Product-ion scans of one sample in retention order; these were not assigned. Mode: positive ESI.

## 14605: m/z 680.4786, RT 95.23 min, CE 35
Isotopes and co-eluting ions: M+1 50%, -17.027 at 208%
661.8177; 999 | 662.6650; 743 | 634.4621; 177 | 509.6043; 135 | 429.2944; 129 | 311.2704; 125
644.5020; 125 | 636.7365; 113 | 621.4810; 112 | 367.4158; 111 | 616.3419; 106 | 620.0297; 101
468.5374; 96 | 637.7518; 94 | 506.9824; 84 | 663.5953; 82 | 371.7143; 79 | 522.4302; 79
560.6580; 78 | 574.8221; 74 | 645.5309; 73 | 308.2530; 71 | 658.7175; 71 | 605.2313; 71
399.4583; 70 | 591.6465; 69 | 617.8481; 68 | 453.2040; 65

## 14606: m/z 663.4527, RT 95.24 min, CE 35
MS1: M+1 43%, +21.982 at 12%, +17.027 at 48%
607.3537; 999 | 551.3431; 427 | 608.4020; 409 | 552.3478; 197 | 495.4371; 39 | 496.4240; 23

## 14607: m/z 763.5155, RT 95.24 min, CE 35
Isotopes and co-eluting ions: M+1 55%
745.6370; 999 | 744.9199; 494 | 727.6992; 237 | 719.5422; 235 | 704.6100; 221 | 662.2888; 203
729.8008; 198 | 557.6606; 193 | 694.3179; 191 | 717.8578; 188 | 493.6874; 186 | 663.2697; 176
633.6751; 174 | 508.2408; 173 | 746.6345; 170 | 678.4767; 158 | 625.3342; 153 | 636.8896; 141
673.4086; 140 | 507.2518; 140 | 705.4839; 140 | 481.1769; 135 | 747.6108; 127 | 559.5828; 125
524.7766; 124 | 592.5861; 108 | 618.2946; 106 | 665.6208; 102

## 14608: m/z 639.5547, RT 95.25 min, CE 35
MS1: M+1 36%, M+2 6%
389.3024; 999 | 621.5828; 832 | 407.0300; 564 | 622.5259; 559 | 387.2396; 451 | 611.6430; 322
369.2166; 271 | 390.4712; 243 | 639.5526; 242 | 553.6314; 194 | 623.3323; 193 | 406.3690; 171
407.8317; 152 | 371.2833; 148 | 388.3516; 138 | 513.5566; 138 | 219.0727; 116 | 612.7509; 109
205.0939; 98 | 372.3587; 88 | 249.2040; 75 | 554.5626; 71 | 603.4874; 68 | 232.8794; 64
375.3767; 64 | 614.6896; 61 | 566.5676; 57 | 421.2686; 54

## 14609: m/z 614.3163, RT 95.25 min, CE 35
596.5156; 999 | 595.6000; 483 | 567.4749; 479 | 577.6487; 324 | 568.5499; 272 | 597.4948; 245
509.5731; 212 | 565.3741; 205 | 441.4424; 188 | 578.9142; 168 | 554.3654; 156 | 429.2271; 151
409.3987; 148 | 481.1938; 132 | 414.3595; 127 | 426.1313; 124 | 572.9684; 123 | 367.3791; 121
555.6358; 119 | 551.6160; 114 | 529.6345; 113 | 539.5092; 111 | 582.6097; 108 | 338.9701; 108
547.1710; 107 | 439.3665; 104 | 499.6531; 102 | 423.4903; 97

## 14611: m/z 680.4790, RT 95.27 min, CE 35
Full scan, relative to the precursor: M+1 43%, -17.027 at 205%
661.6633; 999 | 662.6236; 840 | 663.6349; 453 | 620.4871; 366 | 644.0164; 194 | 630.2695; 191
525.5483; 186 | 633.9142; 177 | 598.8148; 177 | 622.8359; 175 | 548.6474; 173 | 657.8239; 156
621.7114; 148 | 581.6103; 145 | 504.8669; 145 | 521.4227; 145 | 623.6573; 140 | 580.7215; 132
635.5889; 129 | 448.2167; 128 | 516.4236; 120 | 523.3685; 110 | 537.3130; 109 | 336.9847; 108
605.1014; 106 | 636.4370; 102 | 593.5511; 100 | 572.3821; 100

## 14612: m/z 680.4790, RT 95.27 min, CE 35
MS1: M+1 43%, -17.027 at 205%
663.6488; 999 | 662.8530; 473 | 593.4881; 332 | 621.4637; 284 | 634.9350; 243 | 664.4111; 157
509.4965; 139 | 565.3226; 117 | 283.1215; 115 | 535.5167; 110 | 325.7969; 106 | 549.7060; 102
665.1475; 91 | 479.2406; 91 | 449.2578; 85 | 408.0192; 84 | 323.2380; 83 | 622.9328; 83
555.5492; 82 | 465.4553; 82 | 654.1166; 79 | 645.1443; 78 | 294.3321; 75 | 631.5794; 75
636.4442; 74 | 553.4518; 72 | 517.2770; 70 | 399.3347; 68

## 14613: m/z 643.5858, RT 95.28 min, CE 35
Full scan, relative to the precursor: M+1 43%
625.5230; 999 | 624.6058; 738 | 409.4482; 391 | 626.3297; 270 | 393.4009; 242 | 597.5170; 239
391.2755; 237 | 471.2405; 230 | 410.0950; 225 | 546.4022; 210 | 601.8048; 209 | 555.3665; 171
193.0172; 158 | 249.8948; 145 | 337.3734; 135 | 604.7652; 131 | 587.3740; 126 | 557.9050; 119
510.4696; 112 | 433.1801; 110 | 560.7939; 110 | 596.3870; 108 | 421.2448; 106 | 461.3206; 106
513.3800; 101 | 392.0336; 100 | 253.1136; 100 | 606.4615; 100

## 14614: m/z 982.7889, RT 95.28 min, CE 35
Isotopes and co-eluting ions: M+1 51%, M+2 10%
964.2568; 999 | 911.2234; 221 | 863.6399; 215 | 728.7609; 197 | 466.8484; 134 | 938.1086; 129
893.4956; 124 | 925.9600; 119 | 922.9470; 113 | 824.0404; 112 | 921.2719; 101 | 641.5124; 100
966.2251; 99 | 694.5013; 96 | 513.6935; 95 | 480.1284; 95 | 936.1179; 93 | 831.7229; 92
965.3792; 89 | 740.3359; 86 | 379.8139; 83 | 631.3586; 83 | 940.3680; 81 | 911.8820; 81
924.2319; 81 | 654.5577; 77 | 770.7877; 75 | 941.1448; 75

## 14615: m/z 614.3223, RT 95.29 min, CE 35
595.5760; 999 | 596.6694; 984 | 597.4957; 391 | 567.6058; 377 | 439.4547; 240 | 555.3977; 235
553.1492; 180 | 295.1591; 175 | 568.5432; 164 | 577.6323; 162 | 381.1589; 144 | 418.3769; 131
254.0887; 131 | 367.7505; 125 | 195.1031; 123 | 415.3247; 116 | 528.5538; 113 | 284.2545; 105
425.4968; 104 | 325.2712; 104 | 537.2970; 104 | 585.1053; 100 | 463.3391; 96 | 299.9509; 96
484.7695; 93 | 452.7278; 92 | 427.3940; 91 | 586.7636; 91

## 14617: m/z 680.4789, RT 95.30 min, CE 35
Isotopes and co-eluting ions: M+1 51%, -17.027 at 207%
662.5881; 999 | 661.6725; 661 | 663.4797; 232 | 621.7756; 176 | 331.3117; 156 | 429.3189; 144
616.2072; 128 | 595.5760; 127 | 643.6834; 126 | 636.1223; 118 | 561.4844; 114 | 656.3624; 106
531.3286; 103 | 671.9357; 97 | 619.7997; 95 | 552.3827; 87 | 634.0682; 86 | 622.6828; 83
576.2036; 81 | 624.4938; 79 | 494.2800; 78 | 509.5172; 76 | 605.2281; 75 | 407.3748; 72
398.7168; 72 | 649.6177; 69 | 291.0961; 66 | 644.7186; 65

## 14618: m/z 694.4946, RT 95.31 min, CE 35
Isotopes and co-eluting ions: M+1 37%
663.3868; 999 | 607.4011; 89

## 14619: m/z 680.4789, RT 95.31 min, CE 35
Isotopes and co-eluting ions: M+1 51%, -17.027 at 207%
663.6127; 999 | 625.5381; 360 | 635.0707; 260 | 664.5125; 172 | 619.6296; 158 | 585.8109; 150
645.8282; 149 | 551.3183; 148 | 662.5153; 117 | 580.0494; 98 | 311.1464; 97 | 315.1579; 93
621.1094; 90 | 512.5220; 81 | 310.1618; 80 | 549.4114; 78 | 377.1808; 76 | 410.3115; 76
309.0113; 73 | 477.2175; 72 | 596.0198; 65 | 623.6036; 64 | 588.9960; 62 | 413.1124; 62
483.2396; 60 | 467.2457; 59 | 465.4444; 59 | 365.3224; 58

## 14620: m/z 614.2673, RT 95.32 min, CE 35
595.5440; 999 | 567.5660; 424 | 568.3611; 359 | 596.5761; 321 | 573.1003; 296 | 578.8410; 216
429.1893; 214 | 468.3689; 202 | 553.5295; 191 | 353.3325; 170 | 499.3827; 160 | 597.5591; 160
479.2591; 158 | 555.1986; 145 | 381.2777; 137 | 572.2697; 137 | 452.1302; 134 | 494.4474; 130
599.5349; 128 | 282.7042; 126 | 425.2379; 118 | 277.3488; 117 | 237.1530; 115 | 570.6008; 114
495.4150; 108 | 509.7723; 107 | 467.3241; 106 | 526.2098; 104

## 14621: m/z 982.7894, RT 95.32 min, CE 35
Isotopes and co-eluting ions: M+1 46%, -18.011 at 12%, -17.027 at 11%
964.2073; 999 | 965.0269; 360 | 683.7397; 247 | 734.2213; 243 | 711.6711; 241 | 947.8112; 236
661.9438; 235 | 431.1133; 204 | 965.8673; 185 | 799.5155; 183 | 925.9207; 178 | 630.3492; 176
365.1678; 162 | 901.4298; 159 | 953.6248; 149 | 910.5090; 140 | 696.2144; 120 | 520.6293; 112
597.7833; 102 | 714.8398; 101 | 946.1045; 99 | 462.6991; 81 | 429.1119; 78 | 959.2136; 78
782.0846; 74 | 730.4851; 72 | 632.8029; 71 | 414.1975; 70

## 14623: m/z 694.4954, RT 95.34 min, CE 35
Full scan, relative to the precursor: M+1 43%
663.4830; 999 | 607.4102; 75

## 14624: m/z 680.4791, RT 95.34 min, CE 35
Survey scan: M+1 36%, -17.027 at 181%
663.4812; 999 | 662.6047; 194 | 508.5850; 155 | 407.4221; 120 | 581.6033; 112 | 395.3676; 110
635.9885; 107 | 449.4210; 103 | 635.0349; 100 | 507.4969; 98 | 323.2958; 92 | 637.7193; 92
563.6754; 86 | 653.5361; 85 | 555.4233; 83 | 357.2805; 82 | 644.6054; 80 | 293.1520; 76
638.6891; 73 | 401.3157; 73 | 382.8823; 73 | 645.6448; 72 | 623.6746; 70 | 333.9452; 69
398.4382; 65 | 591.6622; 63 | 607.1597; 62 | 430.4833; 58

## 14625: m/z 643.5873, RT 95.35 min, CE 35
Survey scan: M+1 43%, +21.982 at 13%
625.4785; 999 | 624.6920; 340 | 610.9166; 144 | 409.3640; 124 | 509.4652; 105 | 626.4792; 104
598.6849; 98 | 467.3445; 96 | 522.6157; 95 | 597.0843; 87 | 612.1945; 87 | 266.9017; 78
607.5722; 77 | 615.4221; 74 | 600.1900; 71 | 392.3691; 62 | 583.2240; 62 | 420.3548; 58
331.3585; 54 | 356.1697; 51 | 207.0696; 50 | 543.5079; 47 | 551.5015; 45 | 588.1608; 45
371.9114; 42 | 407.5014; 41 | 556.7082; 41 | 249.1566; 40

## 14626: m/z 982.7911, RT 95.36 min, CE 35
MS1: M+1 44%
965.1844; 999 | 954.3560; 945 | 855.3538; 666 | 931.9601; 557 | 671.3219; 538 | 861.9260; 514
948.6127; 490 | 700.0885; 489 | 935.9579; 483 | 429.0291; 382 | 922.5509; 365 | 698.6970; 328
963.5677; 319 | 514.3417; 318 | 697.6477; 310 | 801.8882; 278 | 921.8667; 278 | 905.8167; 272
371.2847; 266 | 816.1904; 253 | 864.6273; 253 | 334.0319; 229 | 825.7036; 229 | 885.1652; 226
662.9298; 210 | 928.5085; 206 | 893.1008; 205 | 507.3994; 204

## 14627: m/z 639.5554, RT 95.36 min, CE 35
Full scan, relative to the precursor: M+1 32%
389.2919; 999 | 621.5723; 607 | 406.8116; 484 | 387.1991; 384 | 622.4626; 340 | 611.6184; 275
639.5650; 205 | 390.2993; 178 | 371.4073; 171 | 623.4836; 151 | 407.7370; 145 | 369.3362; 137
513.3938; 110 | 553.6295; 109 | 218.9434; 84 | 429.7582; 74 | 612.6768; 65 | 594.6255; 61
205.2126; 60 | 391.1414; 53 | 554.3967; 47 | 405.7329; 46 | 580.5176; 45 | 327.3116; 42
190.9424; 42 | 187.0580; 41 | 430.7388; 41 | 595.7573; 40

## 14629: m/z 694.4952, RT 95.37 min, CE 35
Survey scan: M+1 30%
663.4927; 999 | 607.4112; 69

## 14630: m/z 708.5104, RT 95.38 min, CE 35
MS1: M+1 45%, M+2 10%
663.4865; 999 | 607.3913; 138 | 690.5504; 29

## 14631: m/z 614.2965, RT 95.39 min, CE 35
595.5538; 999 | 567.5219; 654 | 596.6600; 623 | 597.6454; 356 | 553.4478; 196 | 569.6177; 190
479.3687; 170 | 577.4871; 154 | 537.5267; 132 | 581.4067; 132 | 251.2433; 127 | 367.3298; 124
593.5370; 116 | 481.4340; 110 | 220.1428; 93 | 423.4528; 93 | 441.4034; 93 | 579.2148; 92
293.3044; 90 | 586.8990; 88 | 557.3182; 85 | 568.8792; 83 | 440.0318; 79 | 570.4792; 78
387.2000; 76 | 555.6146; 76 | 295.2662; 75 | 562.3916; 75

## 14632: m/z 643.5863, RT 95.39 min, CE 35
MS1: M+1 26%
625.6867; 999 | 624.8940; 748 | 597.7466; 356 | 607.5453; 299 | 451.1501; 234 | 237.1560; 227
626.5765; 218 | 609.2314; 210 | 497.0817; 199 | 571.3186; 183 | 597.0546; 174 | 599.5868; 171
372.1433; 166 | 408.7879; 164 | 579.1849; 156 | 389.3799; 154 | 508.2130; 141 | 541.4553; 135
437.7619; 133 | 251.2699; 131 | 601.6485; 128 | 614.6391; 126 | 465.2101; 120 | 517.2757; 115
572.4354; 112 | 515.3371; 111 | 385.3525; 110 | 567.9001; 107

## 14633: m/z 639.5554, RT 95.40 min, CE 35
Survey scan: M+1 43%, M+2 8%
389.3232; 999 | 621.4828; 744 | 622.5969; 612 | 406.9924; 538 | 387.2518; 362 | 371.4559; 271
611.5385; 250 | 390.3613; 209 | 406.2583; 175 | 369.2690; 135 | 388.4054; 125 | 408.0535; 115
553.5007; 112 | 612.5447; 103 | 404.8115; 90 | 204.9892; 85 | 283.1790; 80 | 372.4420; 79
594.9277; 65 | 191.0398; 57 | 513.3659; 54 | 429.8251; 53 | 554.3530; 52 | 623.5932; 52
595.6946; 48 | 219.2670; 42 | 345.1805; 42 | 370.3612; 41

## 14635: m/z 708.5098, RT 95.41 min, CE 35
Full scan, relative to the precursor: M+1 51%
663.3918; 999 | 607.3494; 225 | 689.6230; 31 | 690.7595; 29

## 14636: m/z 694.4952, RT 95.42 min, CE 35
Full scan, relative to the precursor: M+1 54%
663.4094; 999 | 664.4536; 673 | 607.3997; 61 | 608.4160; 46 | 677.4633; 23

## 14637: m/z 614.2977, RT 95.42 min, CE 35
597.0712; 999 | 595.5582; 867 | 596.3030; 798 | 567.5970; 484 | 553.5539; 366 | 568.4360; 300
426.1665; 273 | 451.2778; 249 | 521.3712; 233 | 277.1927; 225 | 408.4311; 214 | 235.2777; 208
395.2526; 206 | 564.7096; 203 | 594.7300; 194 | 377.3406; 190 | 442.3997; 176 | 577.6261; 176
252.2926; 160 | 495.6754; 146 | 309.3109; 143 | 429.1480; 135 | 310.2864; 133 | 554.7231; 133
573.3754; 131 | 332.8354; 121 | 278.2390; 119 | 509.5668; 117

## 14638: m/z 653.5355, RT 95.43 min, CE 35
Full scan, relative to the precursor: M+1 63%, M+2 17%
635.6334; 999 | 634.8749; 148 | 403.3790; 57 | 401.3513; 50 | 599.7121; 43 | 617.4180; 41
387.4216; 39 | 265.3134; 38 | 323.3345; 37 | 383.3602; 32 | 438.9443; 29 | 443.4139; 26
406.9818; 25 | 607.5893; 22 | 565.5483; 21 | 385.4587; 20

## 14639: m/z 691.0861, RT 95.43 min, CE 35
672.7032; 999 | 673.6480; 369 | 630.7829; 302 | 633.5703; 234 | 641.5738; 181 | 590.0643; 175
517.5463; 163 | 548.5504; 157 | 629.8593; 155 | 644.2336; 138 | 365.0423; 120 | 559.6441; 118
284.0806; 112 | 333.2187; 112 | 530.5189; 112 | 523.4052; 110 | 389.3646; 109 | 291.8288; 108
627.4269; 104 | 599.5108; 91 | 510.7519; 85 | 598.6689; 84 | 327.3866; 83 | 459.5446; 83
507.3068; 83 | 556.7669; 77 | 603.4074; 74 | 565.0993; 73

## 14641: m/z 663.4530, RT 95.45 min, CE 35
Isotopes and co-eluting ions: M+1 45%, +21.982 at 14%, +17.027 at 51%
607.3556; 999 | 551.3090; 546 | 495.3232; 65

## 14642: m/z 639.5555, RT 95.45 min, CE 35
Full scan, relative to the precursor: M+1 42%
621.5056; 999 | 389.3674; 965 | 406.9794; 579 | 387.1085; 426 | 371.3856; 252 | 611.6405; 213
369.3167; 184 | 620.5993; 176 | 593.7454; 108 | 205.1011; 90 | 249.2400; 87 | 513.3091; 85
553.3629; 85 | 622.2686; 75 | 467.5435; 64 | 388.4345; 58 | 353.7158; 57 | 313.1033; 54
187.0737; 52 | 229.1848; 50 | 351.3224; 50 | 578.5162; 49 | 390.9023; 48 | 411.2557; 47
337.3193; 47 | 610.9628; 46 | 554.4854; 45 | 375.1705; 44

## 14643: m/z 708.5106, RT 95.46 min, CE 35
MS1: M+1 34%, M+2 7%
663.3878; 999 | 607.4133; 205 | 690.5136; 42 | 689.7263; 22

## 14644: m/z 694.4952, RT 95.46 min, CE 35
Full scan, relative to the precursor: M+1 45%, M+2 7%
663.3695; 999 | 664.4161; 727 | 607.3696; 68 | 677.4256; 34 | 608.3769; 32

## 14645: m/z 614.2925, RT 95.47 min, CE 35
595.4191; 999 | 596.4888; 773 | 568.6016; 562 | 567.6125; 553 | 579.1461; 470 | 597.4771; 258
282.2530; 253 | 583.4211; 207 | 572.4456; 191 | 565.4349; 156 | 528.5922; 150 | 429.2895; 147
585.6291; 135 | 415.2985; 133 | 547.2082; 131 | 534.3296; 125 | 425.3185; 112 | 557.9211; 109
351.1642; 108 | 304.2681; 106 | 569.6015; 101 | 483.1049; 98 | 472.2846; 97 | 482.2000; 97
411.4887; 94 | 495.4502; 94 | 441.4126; 93 | 553.7684; 90

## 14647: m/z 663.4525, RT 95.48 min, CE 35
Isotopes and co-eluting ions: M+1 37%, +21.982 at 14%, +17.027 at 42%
607.3868; 999 | 551.3391; 546 | 495.4454; 75

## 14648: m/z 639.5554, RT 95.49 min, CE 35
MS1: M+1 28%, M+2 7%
389.3767; 999 | 621.5263; 843 | 406.7111; 584 | 388.7616; 428 | 620.8449; 382 | 386.8521; 234
369.3438; 196 | 553.4579; 194 | 407.3399; 165 | 205.1198; 150 | 611.8151; 134 | 611.0358; 108
311.2480; 101 | 467.1340; 90 | 513.5137; 87 | 218.9177; 82 | 457.1302; 80 | 331.2315; 77
622.5673; 73 | 603.1607; 67 | 359.2188; 65 | 567.3347; 63 | 523.5601; 59 | 191.0007; 59
451.3792; 57 | 375.3670; 54 | 187.0179; 53 | 373.2462; 53

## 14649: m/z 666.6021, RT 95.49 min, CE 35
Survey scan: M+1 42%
649.4238; 999 | 621.3746; 74 | 439.3649; 70 | 607.5239; 62 | 558.7692; 61 | 417.1046; 60
631.6281; 58 | 593.2681; 57 | 650.6866; 56 | 596.5112; 49 | 638.6873; 47 | 565.4996; 46
457.5012; 46 | 613.6879; 44 | 628.9792; 42 | 336.2534; 41 | 481.3544; 41 | 429.9692; 40
453.3381; 40 | 353.2119; 39 | 521.5609; 38 | 354.3405; 38 | 435.2924; 37 | 307.0112; 36
281.1761; 36 | 639.5738; 34 | 475.6676; 33 | 406.7712; 32

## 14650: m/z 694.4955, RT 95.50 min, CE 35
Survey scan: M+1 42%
664.4167; 999 | 663.4144; 718 | 608.4545; 88 | 607.4212; 66 | 676.9714; 32 | 677.7542; 32

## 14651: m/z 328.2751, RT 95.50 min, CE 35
310.2671; 999 | 213.1377; 87 | 129.0020; 81 | 250.2633; 79 | 249.2303; 76 | 292.3170; 62
228.1655; 49 | 282.3117; 49 | 214.1346; 48 | 155.0718; 48 | 143.0128; 46 | 227.1030; 46
110.9593; 40 | 97.0366; 38 | 131.0635; 31 | 129.9710; 30 | 123.1239; 29 | 157.0583; 28
144.0666; 28 | 169.1023; 28 | 299.1573; 28 | 281.2657; 26 | 199.1051; 26 | 267.0387; 23
155.9933; 22 | 291.2455; 21

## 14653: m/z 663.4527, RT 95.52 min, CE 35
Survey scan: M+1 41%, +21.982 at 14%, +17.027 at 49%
607.3417; 999 | 551.3484; 484 | 495.4235; 68

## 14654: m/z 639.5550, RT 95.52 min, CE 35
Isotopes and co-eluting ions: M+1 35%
621.5140; 999 | 406.8279; 698 | 389.4364; 543 | 387.2113; 354 | 611.6577; 238 | 388.8269; 230
620.6017; 189 | 369.2055; 145 | 371.3550; 140 | 553.4202; 120 | 205.0320; 117 | 429.9309; 115
622.4995; 99 | 513.3370; 80 | 579.3213; 73 | 219.0821; 62 | 359.1292; 52 | 304.9537; 48
592.8838; 48 | 607.3999; 45 | 291.1100; 43 | 385.2781; 43 | 275.2658; 43 | 313.2384; 41
576.7064; 40 | 593.6105; 39 | 287.1642; 38 | 319.0672; 38

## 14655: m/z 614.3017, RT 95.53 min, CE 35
595.4481; 999 | 596.5302; 862 | 582.5414; 468 | 568.3552; 459 | 597.4338; 411 | 567.4808; 391
327.3719; 292 | 283.2842; 260 | 277.1860; 245 | 577.2535; 220 | 365.2687; 212 | 527.2690; 199
554.4647; 186 | 351.4314; 183 | 525.5963; 177 | 309.2123; 176 | 550.2574; 176 | 307.1808; 163
391.4702; 160 | 383.2500; 157 | 411.3798; 156 | 441.3057; 154 | 325.7809; 147 | 439.4756; 141
368.3763; 135 | 293.2798; 130 | 571.2439; 128 | 557.4687; 126

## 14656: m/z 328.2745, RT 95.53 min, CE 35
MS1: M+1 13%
310.2310; 999 | 309.2521; 378 | 282.1985; 79 | 250.1569; 63 | 227.0331; 62 | 249.2174; 58
128.9161; 47 | 214.1349; 44 | 228.1733; 44 | 291.3016; 40 | 155.1187; 37 | 213.1207; 36
292.2972; 34 | 111.0591; 30 | 281.2752; 30 | 143.1754; 29 | 97.0891; 27 | 157.0383; 23
131.0750; 21 | 95.0677; 21 | 200.0367; 20

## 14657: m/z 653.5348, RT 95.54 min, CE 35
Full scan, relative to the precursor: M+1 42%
635.6277; 999 | 634.7667; 139 | 403.2486; 72 | 636.5359; 65 | 443.4428; 63 | 401.1051; 49
265.2510; 47 | 387.2711; 44 | 617.7305; 37 | 323.3922; 35 | 383.3022; 34 | 537.1491; 31
389.3849; 30 | 453.1773; 30 | 439.0411; 29 | 521.3956; 27 | 371.2045; 26 | 608.3925; 26
397.2849; 24 | 621.4857; 21

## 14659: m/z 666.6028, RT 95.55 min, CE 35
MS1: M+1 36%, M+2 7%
610.4680; 999 | 648.6187; 663 | 554.2628; 659 | 609.7709; 376 | 609.0189; 350 | 647.8412; 272
553.1254; 212 | 606.7472; 205 | 623.6635; 153 | 649.5780; 126 | 498.5651; 92 | 542.9962; 79
595.3663; 79 | 620.2172; 72 | 585.4715; 71 | 311.3271; 70 | 451.3535; 67 | 496.1607; 65
497.5818; 58 | 588.6520; 57 | 454.7081; 57 | 520.6567; 55 | 558.4956; 54 | 415.3032; 52
630.8503; 51 | 363.3944; 51 | 635.1502; 48 | 442.8028; 48

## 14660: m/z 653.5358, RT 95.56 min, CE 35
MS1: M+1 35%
635.5469; 999 | 403.2971; 70 | 387.2595; 55 | 443.3836; 38 | 599.7587; 34 | 265.3333; 28
401.4047; 28 | 609.7120; 27 | 637.7164; 26 | 465.4417; 26 | 406.9995; 25 | 431.4462; 24
565.0730; 21 | 617.2003; 20

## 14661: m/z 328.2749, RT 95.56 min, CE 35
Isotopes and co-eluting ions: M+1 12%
310.2984; 999 | 309.3089; 890 | 129.0542; 106 | 213.1257; 104 | 249.2154; 85 | 282.2512; 74
214.1317; 65 | 250.2455; 63 | 142.9567; 59 | 227.0374; 57 | 155.1445; 51 | 169.0790; 51
110.9948; 51 | 291.2265; 50 | 96.9612; 43 | 292.3665; 43 | 123.0623; 37 | 228.1558; 36
140.9931; 34 | 157.0603; 34 | 130.9771; 33 | 109.0523; 32 | 136.9918; 30 | 300.3274; 30
281.2528; 29 | 145.0233; 29 | 299.1959; 29 | 171.1777; 28

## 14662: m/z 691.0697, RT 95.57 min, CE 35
673.1223; 999 | 672.1805; 828 | 633.8313; 380 | 646.9587; 368 | 601.6442; 340 | 632.7672; 330
630.8480; 307 | 403.2829; 300 | 533.3719; 281 | 658.3568; 271 | 631.6303; 237 | 574.7665; 230
341.1639; 208 | 573.5155; 198 | 311.3061; 194 | 644.4778; 190 | 673.8535; 184 | 559.5323; 183
556.1693; 178 | 575.5731; 177 | 664.4860; 169 | 603.3409; 153 | 572.8265; 149 | 233.0175; 149
629.4444; 146 | 647.7831; 146 | 663.7576; 145 | 221.1819; 143

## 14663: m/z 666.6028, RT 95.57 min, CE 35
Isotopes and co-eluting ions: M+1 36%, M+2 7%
649.6264; 999 | 650.7645; 363 | 648.8500; 338 | 607.5400; 224 | 457.4411; 199 | 621.8575; 197
631.7256; 192 | 595.1396; 161 | 479.3734; 156 | 609.5966; 125 | 599.5414; 120 | 477.6906; 114
565.2846; 102 | 555.4446; 98 | 611.6936; 97 | 337.1818; 97 | 621.2367; 96 | 552.7979; 91
403.3706; 84 | 605.3276; 82 | 630.8936; 79 | 632.6093; 76 | 230.1973; 76 | 481.5858; 72
414.8493; 72 | 577.3218; 67 | 407.1048; 66 | 391.2925; 62

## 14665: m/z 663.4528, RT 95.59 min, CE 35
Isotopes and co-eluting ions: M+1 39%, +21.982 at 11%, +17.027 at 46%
607.4038; 999 | 608.3895; 560 | 551.3165; 456 | 552.3639; 299 | 495.3100; 49 | 496.4358; 30
646.7552; 20

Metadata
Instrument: LTQ-FT (Thermo Fisher Scientific)
Run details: a blank or control run
Title: LC-MS analysis of parsley
Repository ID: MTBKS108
